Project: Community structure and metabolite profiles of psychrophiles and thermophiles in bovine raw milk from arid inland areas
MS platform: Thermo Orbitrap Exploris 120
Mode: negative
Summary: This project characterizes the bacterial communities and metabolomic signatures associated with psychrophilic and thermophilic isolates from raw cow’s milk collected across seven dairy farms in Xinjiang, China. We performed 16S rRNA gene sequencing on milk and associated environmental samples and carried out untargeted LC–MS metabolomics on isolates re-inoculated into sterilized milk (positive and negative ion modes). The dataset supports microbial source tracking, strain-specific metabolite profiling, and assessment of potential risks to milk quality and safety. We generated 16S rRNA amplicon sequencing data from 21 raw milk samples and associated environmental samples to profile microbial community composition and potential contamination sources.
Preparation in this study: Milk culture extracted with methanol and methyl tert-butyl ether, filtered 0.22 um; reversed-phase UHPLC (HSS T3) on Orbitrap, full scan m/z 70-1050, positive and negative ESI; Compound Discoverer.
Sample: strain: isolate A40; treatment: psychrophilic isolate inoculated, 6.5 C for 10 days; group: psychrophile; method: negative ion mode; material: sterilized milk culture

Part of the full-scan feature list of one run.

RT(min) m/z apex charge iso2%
6.38 921.189 4.9e4 - -
6.38 447.334 4.2e4 - -
6.38 612.118 3.7e4 - -
6.39 128.036 5.7e4 - -
6.39 681.511 5.0e4 - -
6.39 132.924 4.9e4 - -
6.39 649.092 1.7e5 - -
6.39 960.190 5.5e4 - -
6.39 685.425 3.7e4 - -
6.40 870.176 1.9e5 - -
6.40 953.111 1.7e5 1 -
6.40 733.079 9.1e4 - -
6.40 843.157 7.7e4 - -
6.40 956.190 6.8e4 1 -
6.40 495.335 6.0e4 - -
6.40 651.120 4.9e4 - -
6.40 925.117 1.2e5 - -
6.40 756.595 3.7e4 - -
6.41 535.010 1.6e5 - -
6.41 938.223 1.1e5 - -
6.41 537.007 1.0e5 - -
6.41 669.418 8.7e4 - -
6.41 777.169 7.7e4 - -
6.41 730.579 7.4e4 - -
6.41 954.210 5.9e4 - -
6.41 423.235 7.6e4 - -
6.41 140.983 7.4e4 - -
6.41 850.603 5.9e4 - -
6.41 241.040 5.3e4 - -
6.41 224.028 4.9e4 - -
6.41 674.517 4.6e4 - -
6.41 270.216 4.4e4 - -
6.42 526.093 1.4e5 1 -
6.42 688.567 6.0e4 - -
6.42 395.267 4.1e4 - -
6.42 225.062 1.8e5 - -
6.42 843.597 7.3e4 - -
6.42 767.545 5.7e4 - -
6.42 693.136 5.0e4 - -
6.42 489.256 4.4e4 - -
6.43 934.189 1.5e5 1 -
6.43 497.651 1.1e5 - -
6.43 841.181 8.6e4 - -
6.43 989.129 7.0e4 - -
6.43 329.110 6.4e4 - -
6.43 321.245 6.2e4 - -
6.43 101.912 5.3e4 - -
6.43 585.131 4.1e4 - -
6.43 661.376 3.6e4 - -
6.43 907.171 7.1e4 - -
6.44 939.120 7.2e4 - -
6.44 811.342 5.0e4 - -
6.44 742.151 1.2e5 - -
6.44 531.120 7.4e4 - -
6.44 349.242 7.1e4 - -
6.44 371.067 5.3e4 - -
6.44 882.627 4.3e4 - -
6.44 339.201 3.8e4 - -
6.45 829.159 9.1e4 - -
6.45 238.914 5.3e4 - -
6.45 671.084 4.7e4 - -
6.45 762.536 4.2e4 - -
6.45 649.144 9.2e4 - -
6.45 705.474 5.4e4 - -
6.45 799.412 5.3e4 - -
6.45 137.025 5.1e4 - -
6.45 453.114 5.1e4 - -
6.45 794.551 3.5e4 - -
6.46 419.052 2.1e5 1 -
6.46 509.102 2.0e5 1 -
6.46 412.251 1.7e5 - -
6.46 599.022 8.4e4 - -
6.46 327.255 7.0e4 - -
6.46 649.024 5.7e4 - -
6.46 588.330 5.2e4 - -
6.46 552.311 5.1e4 - -
6.46 790.601 4.7e4 - -
6.46 571.113 4.0e4 - -
6.46 383.908 9.6e4 - -
6.46 347.012 6.6e4 - -
6.46 445.086 6.1e4 - -
6.46 657.123 5.4e4 - -
6.46 171.103 5.1e4 - -
6.46 437.198 4.4e4 - -
6.46 843.597 6.1e4 - -
6.46 649.471 5.2e4 - -
6.46 660.500 5.2e4 - -
6.47 849.652 6.5e4 - -
6.47 583.145 6.3e4 - -
6.47 886.691 6.1e4 - -
6.47 395.062 3.5e4 - -
6.47 899.557 1.5e5 1 35
6.47 861.104 9.9e4 - -
6.47 509.171 7.0e4 - -
6.47 214.860 5.9e4 - -
6.47 678.138 5.8e4 - -
6.47 669.088 5.0e4 - -
6.47 395.267 5.0e4 - -
6.47 449.332 4.3e4 - -
6.48 709.515 6.9e4 - -
6.48 355.229 6.7e4 - -
6.48 969.205 5.7e4 - -
6.48 779.145 5.7e4 - -
6.48 597.316 1.5e5 - -
6.48 889.100 8.4e4 - -
6.48 250.146 6.2e4 - -
6.48 406.308 5.3e4 - -
6.48 938.539 4.5e4 - -
6.49 893.172 1.1e5 - -
6.49 100.247 9.3e4 - -
6.49 713.159 8.7e4 - -
6.49 262.182 7.8e4 - -
6.49 256.074 7.0e4 - -
6.49 383.072 6.6e4 - -
6.49 754.548 6.3e4 - -
6.49 794.552 6.0e4 - -
6.49 393.269 5.1e4 - -
6.49 598.508 4.2e4 - -
6.49 670.456 6.4e4 - -
6.49 693.136 5.2e4 - -
6.49 122.025 4.9e4 - -
6.49 528.321 4.8e4 - -
6.50 892.178 8.4e4 - -
6.50 590.125 6.2e4 - -
6.50 138.891 5.2e4 - -
6.50 876.508 5.2e4 - -
6.50 244.986 4.7e4 - -
6.50 451.312 4.0e4 - -
6.50 870.176 1.4e5 1 -
6.50 772.560 8.1e4 - -
6.50 826.563 7.7e4 - -
6.50 829.582 6.2e4 - -
6.50 627.371 5.8e4 - -
6.50 726.509 5.4e4 - -
6.51 777.169 1.4e5 - -
6.51 537.349 1.0e5 - -
6.51 471.350 9.9e4 - -
6.51 107.359 9.4e4 - -
6.51 925.117 9.0e4 - -
6.51 494.342 7.8e4 - -
6.51 171.103 7.2e4 - -
6.51 187.098 5.7e4 - -
6.51 399.277 5.6e4 - -
6.51 515.087 5.6e4 - -
6.51 102.932 5.1e4 - -
6.51 395.062 5.0e4 - -
6.51 800.548 5.0e4 - -
6.51 856.664 4.6e4 - -
6.51 475.346 7.9e4 - -
6.51 503.397 7.2e4 - -
6.51 616.145 5.4e4 - -
6.52 598.318 9.1e4 - -
6.52 615.146 8.0e4 - -
6.52 769.117 5.7e4 - -
6.52 140.983 5.7e4 - -
6.52 639.286 5.6e4 - -
6.52 921.190 5.2e4 - -
6.52 714.132 5.2e4 - -
6.52 445.245 5.0e4 - -
6.52 528.184 4.8e4 - -
6.52 874.212 4.8e4 - -
6.52 497.317 1.1e5 - -
6.52 843.157 6.9e4 - -
6.52 381.208 6.7e4 - -
6.52 821.567 6.0e4 - -
6.52 730.541 5.0e4 - -
6.53 773.056 2.0e5 1 89
6.53 733.364 4.0e4 - -
6.53 934.189 1.2e5 1 -
6.53 907.170 9.5e4 - -
6.53 674.113 8.6e4 - -
6.54 271.229 1.8e5 - -
6.54 841.183 1.3e5 - -
6.54 614.146 1.3e5 - -
6.54 463.097 7.3e4 - -
6.54 101.912 6.3e4 - -
6.54 283.229 6.2e4 - -
6.54 989.128 6.1e4 - -
6.54 539.077 4.1e4 - -
6.54 445.086 8.0e4 - -
6.54 584.302 6.3e4 - -
6.54 930.712 4.7e4 - -
6.54 179.990 4.3e4 - -
6.54 455.231 3.8e4 - -
6.55 837.068 1.2e5 - -
6.55 883.672 5.2e4 - -
6.55 664.163 6.2e4 - -
6.56 817.399 1.0e5 1 -
6.56 839.064 9.9e4 - -
6.56 998.202 7.5e4 - -
6.56 347.012 6.3e4 - -
6.56 660.500 5.3e4 - -
6.56 698.487 5.0e4 - -
6.56 235.986 1.2e5 - -
6.56 541.343 7.7e4 - -
6.56 319.229 6.5e4 - -
6.56 109.025 5.7e4 - -
6.56 661.278 5.4e4 - -
6.56 125.929 4.9e4 - -
6.57 360.277 1.6e5 - -
6.57 905.195 1.4e5 1 -
6.57 441.206 1.1e5 - -
6.57 531.447 8.9e4 - -
6.57 111.020 6.4e4 - -
6.57 433.263 5.7e4 - -
6.57 901.084 1.2e5 - -
6.57 307.123 7.1e4 - -
6.57 762.405 6.0e4 - -
6.57 701.418 5.8e4 - -
6.57 165.041 5.6e4 - -
6.57 638.290 5.6e4 - -
6.57 171.103 5.3e4 - -
6.57 440.107 5.3e4 - -
6.57 984.223 5.0e4 - -
6.58 529.144 1.0e5 - -
6.58 377.242 1.0e5 - -
6.58 477.306 8.9e4 - -
6.58 489.255 6.7e4 - -
6.58 647.160 6.1e4 - -
6.58 903.077 5.5e4 - -
6.58 592.469 4.9e4 - -
6.58 730.541 4.8e4 - -
6.58 674.518 4.2e4 - -
6.58 282.253 1.0e5 - -
6.58 669.088 6.3e4 - -
6.58 460.283 4.7e4 - -
6.58 402.133 4.5e4 - -
6.59 969.206 1.3e5 - -
6.59 583.163 1.2e5 - -
6.59 587.155 9.4e4 - -
6.59 645.382 9.1e4 - -
6.59 399.277 5.5e4 - -
6.59 146.994 5.2e4 - -
6.59 122.000 3.9e4 - -
6.59 585.159 1.6e5 - -
6.59 278.222 5.4e4 - -
6.59 145.924 4.8e4 - -
6.59 775.365 4.8e4 - -
6.60 356.188 7.4e4 - -
6.60 283.229 4.5e4 - -
6.60 524.335 4.3e4 - -
6.60 790.600 3.9e4 - -
6.60 297.048 1.6e5 - -
6.60 965.090 8.6e4 - -
6.60 886.169 6.8e4 - -
6.61 493.188 8.9e4 - -
6.61 950.181 7.1e4 2 -
6.61 623.259 5.7e4 - -
6.61 643.370 5.4e4 - -
6.61 769.116 5.3e4 - -
6.61 137.892 1.8e5 - -
6.61 605.339 1.1e5 - -
6.61 711.039 7.6e4 - -
6.61 464.314 6.7e4 - -
6.61 453.114 4.4e4 - -
6.61 409.221 3.9e4 - -
6.61 473.172 6.8e4 - -
6.61 121.030 6.6e4 - -
6.61 577.185 5.9e4 - -
6.61 280.237 4.3e4 - -
6.62 463.311 1.6e5 - -
6.62 475.291 7.6e4 - -
6.62 630.391 6.6e4 - -
6.62 509.172 4.6e4 - -
6.63 327.255 1.4e5 - -
6.63 339.291 7.8e4 - -
6.63 244.986 6.1e4 - -
6.63 876.508 5.5e4 - -
6.63 539.077 5.3e4 - -
6.63 311.260 5.0e4 - -
6.63 773.055 8.4e4 - -
6.63 125.929 6.4e4 - -
6.63 714.131 5.3e4 - -
6.63 633.170 4.9e4 - -
6.64 407.188 1.4e5 - -
6.64 533.229 6.4e4 - -
6.64 477.131 5.2e4 - -
6.64 416.340 1.2e5 - -
6.64 775.052 6.3e4 - -
6.64 138.020 4.4e4 - -
6.65 116.072 1.3e5 - -
6.65 353.307 1.2e5 - -
6.65 156.978 8.9e4 - -
6.65 406.309 6.5e4 - -
6.65 837.067 6.3e4 - -
6.65 658.192 5.9e4 - -
6.65 812.342 5.2e4 - -
6.65 826.564 5.2e4 - -
6.65 256.073 5.1e4 - -
6.65 234.151 7.4e4 - -
6.65 767.115 5.8e4 - -
6.65 347.012 5.6e4 - -
6.65 470.215 5.0e4 - -
6.65 464.313 4.9e4 - -
6.66 697.451 1.2e5 - -
6.66 381.208 6.9e4 - -
6.66 383.072 6.2e4 - -
6.66 857.175 8.7e4 - -
6.66 638.290 6.6e4 - -
6.67 701.418 5.5e4 - -
6.67 433.265 4.8e4 - -
6.67 279.234 2.1e5 - -
6.67 423.183 1.7e5 - -
6.67 839.064 5.6e4 - -
6.68 953.196 1.6e5 - -
6.68 889.184 1.2e5 - -
6.68 901.082 8.0e4 - -
6.68 829.583 5.2e4 - -
6.68 517.355 1.3e5 - -
6.68 921.692 1.2e5 - -
6.68 717.161 8.2e4 - -
6.68 611.163 5.8e4 - -
6.69 367.181 1.1e5 - -
6.69 813.340 6.5e4 - -
6.69 985.703 1.4e5 - -
6.69 567.339 1.2e5 - -
6.69 953.695 1.2e5 - -
6.69 984.225 1.1e5 - -
6.69 674.399 8.5e4 - -
6.69 622.193 6.2e4 - -
6.70 803.627 8.0e4 - -
6.70 588.329 7.2e4 - -
6.70 700.172 6.8e4 - -
6.70 627.371 5.5e4 - -
6.70 790.602 5.2e4 - -
6.70 597.159 5.1e4 - -
6.71 311.224 1.6e5 - -
6.71 150.010 1.1e5 - -
6.71 151.007 8.4e4 - -
6.71 681.407 7.8e4 - -
6.71 539.078 7.0e4 - -
6.71 849.600 1.9e5 - -
6.72 609.395 1.0e5 - -
6.72 211.047 6.7e4 - -
6.73 323.173 1.7e5 - -
6.73 653.423 1.1e5 - -
6.73 531.120 7.7e4 - -
6.73 816.619 7.1e4 - -
6.73 772.457 9.5e4 - -
6.73 647.434 9.4e4 - -
6.74 459.280 1.9e5 - -
6.74 562.417 1.4e5 - -
6.74 756.595 8.9e4 - -
6.74 990.772 8.0e4 - -
6.74 475.348 1.9e5 - -
6.74 426.202 1.5e5 - -
6.74 371.245 1.4e5 - -
6.74 601.526 1.3e5 - -
6.74 657.195 1.2e5 - -
6.74 861.645 1.2e5 - -
6.74 922.698 1.1e5 - -
6.74 641.202 8.3e4 - -
6.74 592.469 7.3e4 - -
6.74 524.335 6.8e4 - -
6.75 847.648 1.7e5 1 54
6.75 730.579 1.6e5 - -
6.75 716.161 1.3e5 - -
6.75 508.352 1.2e5 - -
6.75 707.152 9.3e4 - -
6.75 516.221 8.4e4 - -
6.75 463.097 7.7e4 - -
6.75 532.432 1.9e5 - -
6.75 985.202 1.8e5 - -
6.75 958.744 9.4e4 - -
6.75 921.189 1.6e5 - -
6.75 889.685 1.2e5 - -
6.75 482.335 1.2e5 - -
6.75 405.091 9.7e4 - -
6.75 603.408 9.1e4 - -
6.76 256.237 1.4e5 - -
6.76 544.282 1.1e5 - -
6.76 677.507 9.2e4 - -
6.76 887.694 9.0e4 - -
6.76 669.089 8.9e4 - -
6.76 764.584 7.8e4 - -
6.76 443.351 2.0e5 - -
6.76 447.085 1.8e5 - -
6.76 860.693 1.5e5 - -
6.76 172.959 1.1e5 - -
6.76 622.194 9.5e4 - -
6.76 674.518 9.2e4 - -
6.77 874.661 1.8e5 - -
6.77 767.546 1.6e5 - -
6.77 752.376 1.2e5 - -
6.77 576.188 1.1e5 - -
6.77 323.023 8.6e4 - -
6.77 365.235 8.2e4 - -
6.77 591.466 1.9e5 - -
6.77 794.551 1.7e5 - -
6.77 773.409 1.5e5 - -
6.77 439.417 1.1e5 - -
6.77 776.554 1.1e5 - -
6.77 756.597 1.0e5 - -
6.77 325.186 9.1e4 - -
6.78 313.276 1.2e5 - -
6.78 763.151 1.0e5 - -
6.78 692.140 1.3e5 - -
6.78 632.172 1.3e5 - -
6.78 975.733 1.1e5 - -
6.78 807.506 9.7e4 - -
